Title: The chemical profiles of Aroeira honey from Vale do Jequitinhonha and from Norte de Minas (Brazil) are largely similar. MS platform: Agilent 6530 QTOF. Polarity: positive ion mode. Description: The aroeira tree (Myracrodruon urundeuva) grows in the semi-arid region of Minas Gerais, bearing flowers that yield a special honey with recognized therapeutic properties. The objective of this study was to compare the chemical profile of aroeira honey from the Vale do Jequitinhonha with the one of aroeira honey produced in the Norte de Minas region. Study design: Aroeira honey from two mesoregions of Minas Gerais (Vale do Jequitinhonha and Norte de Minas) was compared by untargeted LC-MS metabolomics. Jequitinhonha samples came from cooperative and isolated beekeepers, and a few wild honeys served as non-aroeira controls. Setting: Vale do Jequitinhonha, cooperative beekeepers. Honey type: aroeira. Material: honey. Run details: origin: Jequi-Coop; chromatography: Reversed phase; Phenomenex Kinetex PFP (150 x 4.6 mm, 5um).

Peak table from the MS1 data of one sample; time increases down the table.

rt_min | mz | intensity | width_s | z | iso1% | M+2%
8.18 | 273.125 | 1.3e3 | 4 | - | - | -
8.18 | 162.113 | 1.1e3 | 7 | - | - | -
8.18 | 161.059 | 1.1e3 | 4 | - | - | -
8.18 | 193.928 | 9.8e2 | 8 | - | - | -
8.19 | 137.963 | 1.0e3 | 4 | - | - | -
8.20 | 398.182 | 1.1e3 | 7 | - | - | -
8.20 | 323.115 | 1.0e3 | 5 | - | - | -
8.20 | 273.221 | 9.3e2 | 4 | - | - | -
8.20 | 565.275 | 1.0e3 | 4 | - | - | -
8.20 | 124.994 | 9.8e2 | 3 | - | - | -
8.20 | 261.044 | 9.4e2 | 10 | - | - | -
8.21 | 451.171 | 3.5e3 | 4 | 1 | 25 | -
8.21 | 319.128 | 1.1e3 | 4 | - | - | -
8.21 | 477.822 | 1.1e3 | 6 | - | - | -
8.21 | 313.124 | 9.9e2 | 6 | - | - | -
8.21 | 455.151 | 9.7e2 | 2 | - | - | -
8.21 | 349.094 | 9.5e2 | 4 | - | - | -
8.22 | 371.169 | 2.8e3 | 7 | - | - | -
8.23 | 347.123 | 1.7e3 | 10 | - | - | -
8.23 | 111.091 | 1.2e3 | 20 | - | - | -
8.23 | 120.952 | 9.5e2 | 4 | - | - | -
8.24 | 158.061 | 1.5e3 | 6 | - | - | -
8.24 | 151.110 | 1.0e3 | 4 | - | - | -
8.25 | 225.110 | 2.6e3 | 7 | - | - | -
8.25 | 321.145 | 2.3e3 | 10 | - | - | -
8.25 | 334.106 | 1.2e3 | 6 | - | - | -
8.25 | 193.931 | 1.2e3 | 17 | - | - | -
8.25 | 175.919 | 9.3e2 | 12 | - | - | -
8.25 | 217.105 | 1.3e3 | 7 | - | - | -
8.25 | 107.087 | 1.2e3 | 5 | - | - | -
8.25 | 218.066 | 1.2e3 | 4 | - | - | -
8.26 | 122.055 | 9.5e2 | 3 | - | - | -
8.27 | 188.071 | 3.5e3 | 6 | - | - | -
8.27 | 126.950 | 1.0e3 | 17 | - | - | -
8.27 | 165.063 | 9.8e2 | 4 | - | - | -
8.28 | 276.123 | 1.6e3 | 7 | - | - | -
8.28 | 156.081 | 1.4e3 | 9 | - | - | -
8.29 | 300.106 | 3.7e3 | 4 | - | - | -
8.29 | 303.137 | 2.5e3 | 5 | - | - | -
8.29 | 128.144 | 1.1e3 | 18 | - | - | -
8.29 | 127.037 | 9.5e2 | 4 | - | - | -
8.30 | 331.132 | 2.7e3 | 7 | - | - | -
8.30 | 146.060 | 2.3e3 | 8 | - | - | -
8.30 | 369.155 | 1.5e3 | 9 | - | - | -
8.30 | 290.113 | 1.5e3 | 3 | - | - | -
8.30 | 259.079 | 1.1e3 | 16 | - | - | -
8.31 | 135.045 | 2.1e3 | 4 | - | - | -
8.31 | 158.096 | 1.1e3 | 4 | - | - | -
8.31 | 243.175 | 1.0e3 | 5 | - | - | -
8.31 | 332.114 | 9.7e2 | 5 | - | - | -
8.31 | 104.108 | 9.6e2 | 6 | - | - | -
8.31 | 303.143 | 1.6e3 | 13 | - | - | -
8.31 | 119.073 | 1.3e3 | 4 | - | - | -
8.32 | 355.186 | 2.0e3 | 4 | - | - | -
8.32 | 279.159 | 1.5e3 | 23 | - | - | -
8.33 | 324.163 | 3.5e3 | 12 | - | - | -
8.33 | 410.135 | 1.4e3 | 4 | - | - | -
8.33 | 145.085 | 1.4e3 | 5 | - | - | -
8.34 | 208.109 | 1.2e3 | 3 | - | - | -
8.34 | 116.932 | 1.2e3 | 10 | - | - | -
8.34 | 272.188 | 1.2e3 | 7 | - | - | -
8.34 | 185.112 | 1.0e3 | 5 | - | - | -
8.34 | 107.051 | 9.4e2 | 4 | - | - | -
8.35 | 234.148 | 1.2e3 | 29 | - | - | -
8.36 | 166.959 | 9.9e2 | 19 | - | - | -
8.36 | 360.106 | 2.4e3 | 7 | 1 | 24 | -
8.36 | 245.097 | 2.0e3 | 7 | - | - | -
8.36 | 347.085 | 1.2e3 | 18 | - | - | -
8.36 | 451.168 | 1.2e3 | 3 | - | - | -
8.37 | 345.145 | 3.2e3 | 5 | - | - | -
8.37 | 274.109 | 1.5e3 | 5 | - | - | -
8.37 | 393.296 | 1.3e3 | 8 | - | - | -
8.37 | 467.188 | 9.7e2 | 3 | - | - | -
8.37 | 162.111 | 9.7e2 | 3 | - | - | -
8.37 | 273.185 | 9.6e2 | 6 | - | - | -
8.38 | 267.120 | 1.4e3 | 3 | - | - | -
8.38 | 100.955 | 1.4e3 | 3 | - | - | -
8.38 | 156.077 | 1.1e3 | 5 | - | - | -
8.38 | 405.168 | 1.0e3 | 3 | - | - | -
8.39 | 304.130 | 2.8e3 | 4 | - | - | -
8.39 | 463.172 | 2.0e3 | 5 | - | - | -
8.39 | 109.029 | 1.0e3 | 13 | - | - | -
8.40 | 111.044 | 1.0e3 | 46 | - | - | -
8.40 | 376.102 | 9.7e2 | 7 | - | - | -
8.40 | 233.134 | 9.3e2 | 4 | - | - | -
8.41 | 110.071 | 1.6e3 | 11 | - | - | -
8.41 | 309.124 | 1.2e3 | 17 | - | - | -
8.41 | 355.186 | 2.9e3 | 5 | - | - | -
8.41 | 321.127 | 2.2e3 | 4 | - | - | -
8.41 | 122.054 | 1.1e3 | 15 | - | - | -
8.41 | 170.995 | 1.1e3 | 14 | - | - | -
8.42 | 279.134 | 2.5e3 | 5 | - | - | -
8.42 | 133.084 | 1.1e3 | 3 | - | - | -
8.43 | 315.158 | 1.7e3 | 15 | - | - | -
8.43 | 382.148 | 1.6e3 | 32 | - | - | -
8.43 | 199.089 | 1.1e3 | 4 | - | - | -
8.43 | 123.117 | 9.7e2 | 15 | - | - | -
8.44 | 283.177 | 2.0e3 | 5 | - | - | -
8.44 | 231.120 | 1.6e3 | 3 | - | - | -
8.44 | 127.041 | 1.2e3 | 12 | - | - | -
8.44 | 414.269 | 9.9e2 | 24 | - | - | -
8.45 | 361.146 | 2.1e3 | 5 | - | - | -
8.45 | 108.081 | 1.4e3 | 32 | - | - | -
8.45 | 228.129 | 1.3e3 | 4 | - | - | -
8.45 | 135.046 | 1.3e3 | 4 | - | - | -
8.45 | 507.267 | 1.2e3 | 6 | - | - | -
8.46 | 135.043 | 1.6e3 | 7 | - | - | -
8.46 | 499.141 | 1.5e3 | 4 | - | - | -
8.46 | 127.038 | 1.2e3 | 13 | - | - | -
8.46 | 120.908 | 1.1e3 | 16 | - | - | -
8.46 | 162.111 | 9.7e2 | 6 | - | - | -
8.47 | 217.105 | 1.2e3 | 14 | - | - | -
8.47 | 153.136 | 1.0e3 | 6 | - | - | -
8.47 | 265.024 | 1.6e3 | 26 | - | - | -
8.47 | 137.061 | 1.3e3 | 10 | - | - | -
8.47 | 225.111 | 1.3e3 | 10 | - | - | -
8.48 | 194.119 | 1.6e3 | 4 | - | - | -
8.48 | 137.964 | 1.3e3 | 23 | - | - | -
8.49 | 302.102 | 1.6e3 | 4 | - | - | -
8.49 | 273.185 | 1.2e3 | 7 | - | - | -
8.49 | 109.066 | 1.2e3 | 19 | - | - | -
8.49 | 136.113 | 1.1e3 | 20 | - | - | -
8.50 | 393.300 | 1.3e3 | 25 | - | - | -
8.50 | 233.136 | 9.8e2 | 12 | - | - | -
8.51 | 140.958 | 1.1e3 | 14 | - | - | -
8.51 | 132.102 | 1.1e3 | 9 | - | - | -
8.51 | 138.965 | 1.0e3 | 15 | - | - | -
8.52 | 373.185 | 1.9e3 | 4 | - | - | -
8.52 | 390.180 | 1.4e3 | 11 | - | - | -
8.52 | 345.044 | 9.9e2 | 11 | - | - | -
8.52 | 211.088 | 9.5e2 | 3 | - | - | -
8.52 | 325.120 | 2.1e3 | 5 | - | - | -
8.52 | 287.111 | 1.5e3 | 7 | - | - | -
8.52 | 144.981 | 1.0e3 | 16 | - | - | -
8.52 | 241.098 | 9.7e2 | 4 | - | - | -
8.53 | 134.894 | 1.3e3 | 24 | - | - | -
8.53 | 167.037 | 1.0e3 | 7 | - | - | -
8.54 | 169.076 | 3.0e3 | 3 | - | - | -
8.54 | 342.151 | 1.1e3 | 4 | - | - | -
8.55 | 245.099 | 1.1e3 | 17 | - | - | -
8.56 | 154.975 | 9.8e2 | 16 | - | - | -
8.56 | 241.093 | 9.7e2 | 4 | - | - | -
8.57 | 479.166 | 1.8e3 | 5 | - | - | -
8.58 | 135.080 | 9.3e2 | 11 | - | - | -
8.58 | 161.106 | 1.8e3 | 5 | - | - | -
8.58 | 341.024 | 1.1e3 | 4 | - | - | -
8.58 | 166.960 | 9.6e2 | 21 | - | - | -
8.59 | 127.054 | 1.5e3 | 3 | - | - | -
8.59 | 145.122 | 1.1e3 | 8 | - | - | -
8.59 | 294.994 | 1.1e3 | 4 | - | - | -
8.59 | 162.116 | 9.8e2 | 3 | - | - | -
8.59 | 551.232 | 9.6e2 | 2 | - | - | -
8.60 | 373.183 | 3.6e3 | 4 | 1 | 22 | -
8.60 | 447.135 | 2.0e3 | 3 | - | - | -
8.60 | 116.059 | 1.6e3 | 5 | - | - | -
8.60 | 100.933 | 1.6e3 | 41 | - | - | -
8.60 | 375.156 | 1.5e3 | 4 | - | - | -
8.60 | 399.126 | 1.2e3 | 13 | - | - | -
8.61 | 227.080 | 3.4e3 | 5 | - | - | -
8.61 | 189.115 | 2.3e3 | 4 | - | - | -
8.61 | 265.027 | 1.5e3 | 6 | - | - | -
8.61 | 465.186 | 1.1e3 | 4 | - | - | -
8.61 | 376.101 | 9.4e2 | 8 | - | - | -
8.62 | 289.118 | 2.5e3 | 8 | - | - | -
8.62 | 425.142 | 1.1e3 | 4 | - | - | -
8.62 | 157.076 | 1.1e3 | 4 | - | - | -
8.63 | 275.050 | 2.3e3 | 12 | - | - | -
8.63 | 103.055 | 1.3e3 | 5 | - | - | -
8.63 | 153.139 | 9.8e2 | 12 | - | - | -
8.63 | 126.950 | 9.5e2 | 9 | - | - | -
8.63 | 301.005 | 9.3e2 | 3 | - | - | -
8.63 | 347.126 | 2.5e3 | 16 | - | - | -
8.63 | 162.111 | 1.4e3 | 3 | - | - | -
8.63 | 321.144 | 9.9e2 | 5 | - | - | -
8.64 | 353.121 | 3.2e3 | 6 | 1 | 25 | -
8.64 | 297.033 | 1.1e3 | 12 | - | - | -
8.64 | 157.005 | 1.1e3 | 10 | - | - | -
8.65 | 347.121 | 2.2e3 | 9 | - | - | -
8.65 | 170.996 | 1.3e3 | 5 | - | - | -
8.65 | 414.269 | 1.0e3 | 12 | - | - | -
8.66 | 127.039 | 1.3e3 | 10 | - | - | -
8.66 | 141.001 | 1.3e3 | 10 | - | - | -
8.66 | 340.165 | 1.1e3 | 4 | - | - | -
8.66 | 406.137 | 9.5e2 | 4 | - | - | -
8.67 | 152.981 | 1.5e3 | 14 | - | - | -
8.67 | 273.187 | 1.1e3 | 8 | - | - | -
8.68 | 349.098 | 1.1e3 | 20 | - | - | -
8.68 | 109.027 | 1.0e3 | 4 | - | - | -
8.68 | 149.098 | 1.0e3 | 7 | - | - | -
8.68 | 431.177 | 9.5e2 | 5 | - | - | -
8.68 | 122.055 | 1.2e3 | 6 | - | - | -
8.68 | 194.118 | 1.1e3 | 18 | - | - | -
8.69 | 372.170 | 1.1e3 | 10 | - | - | -
8.69 | 229.069 | 1.0e3 | 7 | - | - | -
8.70 | 108.081 | 2.1e3 | 14 | - | - | -
8.70 | 256.110 | 2.0e3 | 3 | - | - | -
8.70 | 304.131 | 1.6e3 | 3 | - | - | -
8.70 | 391.287 | 1.1e3 | 5 | - | - | -
8.70 | 295.130 | 9.5e2 | 4 | - | - | -
8.71 | 234.150 | 1.3e3 | 11 | - | - | -
